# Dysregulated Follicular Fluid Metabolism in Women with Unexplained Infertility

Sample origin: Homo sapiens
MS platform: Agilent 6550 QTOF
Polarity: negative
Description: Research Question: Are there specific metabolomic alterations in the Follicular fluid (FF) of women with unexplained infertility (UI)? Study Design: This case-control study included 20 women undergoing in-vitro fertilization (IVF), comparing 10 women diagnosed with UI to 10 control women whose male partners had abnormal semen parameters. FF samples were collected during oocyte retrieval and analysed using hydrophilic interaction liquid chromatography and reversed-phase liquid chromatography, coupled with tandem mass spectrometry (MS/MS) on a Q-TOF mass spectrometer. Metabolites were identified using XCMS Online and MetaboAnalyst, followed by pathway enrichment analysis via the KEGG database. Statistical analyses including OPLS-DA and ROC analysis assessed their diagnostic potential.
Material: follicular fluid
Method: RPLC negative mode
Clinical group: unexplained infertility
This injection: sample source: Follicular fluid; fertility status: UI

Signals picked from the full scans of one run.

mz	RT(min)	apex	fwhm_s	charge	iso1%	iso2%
186.9972	3.95	4.8e2	7	-	-	-
194.9888	3.95	4.7e2	29	-	-	-
243.0313	3.95	4.0e2	20	-	-	-
252.9860	3.95	4.0e2	8	-	-	-
196.9863	3.95	3.2e2	20	-	-	-
208.9332	3.96	1.5e3	86	-	-	-
178.0504	3.96	6.3e2	35	-	-	-
281.1035	3.96	4.9e2	10	-	-	-
252.9904	3.96	4.5e2	28	-	-	-
194.9291	3.96	4.3e2	12	-	-	-
400.9935	3.96	3.3e2	12	-	-	-
274.9906	3.98	5.4e2	22	-	-	-
322.9947	3.98	5.2e2	22	-	-	-
370.9906	3.98	5.0e2	13	-	-	-
129.0547	3.98	4.5e2	33	-	-	-
215.1277	3.98	4.0e2	22	-	-	-
362.9907	3.98	3.8e2	9	-	-	-
439.1599	4.02	8.1e2	49	-	-	-
282.9816	4.02	8.1e2	34	-	-	-
187.0010	4.02	6.6e2	35	-	-	-
291.0033	4.02	5.6e2	12	-	-	-
253.8252	4.02	4.9e2	47	-	-	-
294.9952	4.02	4.8e2	8	-	-	-
209.8301	4.02	3.2e2	14	-	-	-
222.1121	4.02	3.1e2	17	-	-	-
210.8999	4.03	6.0e2	11	-	-	-
304.9878	4.03	5.9e2	12	-	-	-
240.9909	4.03	5.7e2	6	-	-	-
222.8405	4.03	5.2e2	9	-	-	-
256.7671	4.03	5.0e2	51	-	-	-
407.9008	4.03	4.8e2	53	-	-	-
250.9942	4.03	4.6e2	43	-	-	-
272.9988	4.03	4.2e2	8	-	-	-
353.1576	4.05	2.1e3	37	1	28	-
270.9797	4.05	6.6e2	11	-	-	-
317.1133	4.05	5.2e2	15	-	-	-
226.9943	4.05	5.2e2	18	-	-	-
344.9960	4.05	4.7e2	13	-	-	-
168.9903	4.05	4.7e2	13	-	-	-
168.9479	4.05	4.6e2	23	-	-	-
407.0024	4.05	3.9e2	11	-	-	-
437.0139	4.05	3.7e2	12	-	-	-
135.0809	4.05	2.7e2	10	-	-	-
203.7979	4.07	1.0e3	144	-	-	-
346.8893	4.07	9.2e2	96	-	-	-
239.0912	4.07	7.9e2	46	-	-	-
383.1548	4.07	6.3e2	14	-	-	-
305.9444	4.07	6.0e2	16	-	-	-
320.9823	4.07	5.3e2	11	-	-	-
332.9757	4.07	5.1e2	8	-	-	-
399.0109	4.07	5.0e2	14	-	-	-
389.0906	4.07	4.3e2	24	-	-	-
280.9861	4.08	9.8e2	23	-	-	-
298.9985	4.08	7.5e2	10	-	-	-
426.9936	4.08	4.3e2	5	-	-	-
387.0003	4.08	4.0e2	14	-	-	-
210.9305	4.10	6.8e2	23	-	-	-
306.9906	4.10	6.8e2	9	-	-	-
268.9841	4.10	5.6e2	25	-	-	-
142.9921	4.10	5.3e2	22	-	-	-
198.9983	4.10	5.1e2	13	-	-	-
431.0078	4.10	4.9e2	8	-	-	-
291.0380	4.10	3.4e2	14	-	-	-
314.8792	4.12	8.4e2	176	-	-	-
303.9449	4.12	6.7e2	10	-	-	-
191.1064	4.12	4.8e2	42	-	-	-
279.0054	4.12	4.6e2	8	-	-	-
172.9542	4.12	4.2e2	6	-	-	-
234.9278	4.13	8.5e2	7	-	-	-
318.9902	4.13	7.1e2	6	-	-	-
278.9891	4.13	7.1e2	16	-	-	-
399.0017	4.13	5.6e2	20	-	-	-
255.1190	4.13	4.7e2	9	-	-	-
187.0982	4.13	3.9e2	24	-	-	-
451.0103	4.13	3.6e2	13	-	-	-
200.1271	4.15	1.9e3	15	1	16	-
230.9866	4.15	9.4e2	29	-	-	-
295.1366	4.15	7.1e2	11	-	-	-
268.7999	4.15	6.9e2	20	-	-	-
110.9068	4.15	6.5e2	41	-	-	-
408.8993	4.15	5.8e2	41	-	-	-
260.7869	4.15	5.6e2	14	-	-	-
217.0296	4.15	5.3e2	12	-	-	-
332.9180	4.15	4.7e2	67	-	-	-
158.1170	4.15	4.7e2	10	-	-	-
354.1645	4.15	4.6e2	10	-	-	-
418.9908	4.15	4.5e2	8	-	-	-
421.0026	4.15	3.8e2	10	-	-	-
303.9481	4.17	6.4e2	24	-	-	-
312.9891	4.17	6.1e2	9	-	-	-
376.9923	4.17	5.2e2	11	-	-	-
308.9949	4.20	7.8e2	6	-	-	-
178.9922	4.20	6.7e2	21	-	-	-
268.9993	4.20	6.2e2	11	-	-	-
344.9931	4.20	5.4e2	14	-	-	-
164.9267	4.20	5.3e2	7	-	-	-
244.9829	4.20	4.5e2	8	-	-	-
358.1859	4.22	9.5e2	11	-	-	-
192.9884	4.22	8.7e2	83	-	-	-
215.0317	4.22	8.4e2	25	-	-	-
